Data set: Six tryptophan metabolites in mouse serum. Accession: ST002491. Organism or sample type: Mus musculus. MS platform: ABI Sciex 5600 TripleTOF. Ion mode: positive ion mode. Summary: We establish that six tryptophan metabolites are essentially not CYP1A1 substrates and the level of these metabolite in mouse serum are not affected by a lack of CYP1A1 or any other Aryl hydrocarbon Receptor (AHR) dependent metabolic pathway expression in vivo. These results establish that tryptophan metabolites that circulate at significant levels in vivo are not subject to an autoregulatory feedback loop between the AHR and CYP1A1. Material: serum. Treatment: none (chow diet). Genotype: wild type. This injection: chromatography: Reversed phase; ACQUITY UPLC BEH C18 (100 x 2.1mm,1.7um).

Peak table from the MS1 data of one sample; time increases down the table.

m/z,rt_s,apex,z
110.008,52,8.0e3,-
147.113,55,2.7e3,-
130.086,55,2.1e3,-
158.964,57,7.8e3,-
203.052,65,1.1e5,-
383.115,65,6.3e4,1
140.068,65,2.4e3,-
169.985,65,2.1e3,-
261.011,65,2.0e3,-
132.076,67,2.2e4,-
70.065,70,2.1e3,-
689.207,78,2.9e3,-
118.085,86,5.0e4,1
217.068,86,1.7e4,-
63.997,86,7.3e3,-
81.017,86,3.6e3,-
79.020,88,2.7e4,-
308.090,88,5.7e3,-
130.086,88,4.7e3,-
556.136,88,3.5e3,-
215.016,91,1.2e4,-
335.977,91,4.3e3,1
123.055,91,2.6e3,-
233.982,93,2.1e3,-
404.174,96,1.6e3,-
130.049,99,8.8e3,-
152.031,99,1.7e3,-
307.083,101,3.1e4,2
613.157,101,1.2e4,1
635.140,101,2.6e3,1
484.116,101,1.9e3,-
182.081,106,3.1e4,1
165.054,106,1.5e4,1
136.075,106,1.1e4,1
123.043,106,2.9e3,-
147.044,106,2.5e3,-
204.063,106,1.9e3,-
312.112,106,1.7e3,-
119.048,106,1.5e3,1
267.059,117,3.9e3,-
307.584,119,9.4e4,2
307.083,119,9.4e4,1
613.159,119,7.2e4,1
333.087,119,1.2e4,1
202.180,119,9.9e3,1
344.134,119,8.8e3,-
484.117,119,7.2e3,1
635.142,119,6.1e3,1
666.070,119,2.7e3,-
667.077,119,2.6e3,-
275.567,119,2.0e3,2
298.570,119,1.8e3,-
113.034,119,1.8e3,-
334.042,119,1.4e3,-
248.149,122,3.5e3,-
229.155,122,2.5e3,1
231.084,124,1.4e3,-
153.066,130,2.4e3,-
154.084,130,1.4e3,-
132.102,135,7.0e4,1
86.096,135,2.3e4,-
339.155,137,2.6e3,-
294.155,140,1.8e4,1
276.144,140,9.2e3,1
316.137,140,2.1e3,1
173.078,150,1.7e3,-
279.101,168,6.0e3,-
311.123,171,7.9e3,1
121.082,174,1.0e4,-
131.049,174,3.0e3,-
188.068,174,2.3e3,-
149.059,174,2.0e3,-
166.086,176,5.1e4,1
120.080,176,4.5e4,-
328.139,181,5.8e3,-
380.148,181,1.5e3,-
127.073,187,1.6e3,-
205.016,187,1.4e3,-
297.145,189,1.7e3,1
225.074,194,2.7e3,1
217.104,200,7.1e3,-
213.073,200,2.6e3,-
232.154,207,3.9e4,1
367.150,215,6.3e3,-
205.097,218,7.2e4,1
189.074,218,3.2e4,-
159.092,218,6.4e3,-
227.079,218,4.0e3,1
118.065,218,3.6e3,-
132.080,218,2.7e3,-
170.060,218,2.3e3,-
188.070,220,8.8e4,-
261.132,241,6.9e3,-
239.089,241,1.5e3,-
275.110,241,1.5e3,-
195.081,249,7.4e3,-
169.086,251,8.3e3,-
151.075,251,6.1e3,-
123.080,251,5.3e3,-
258.018,254,1.6e3,-
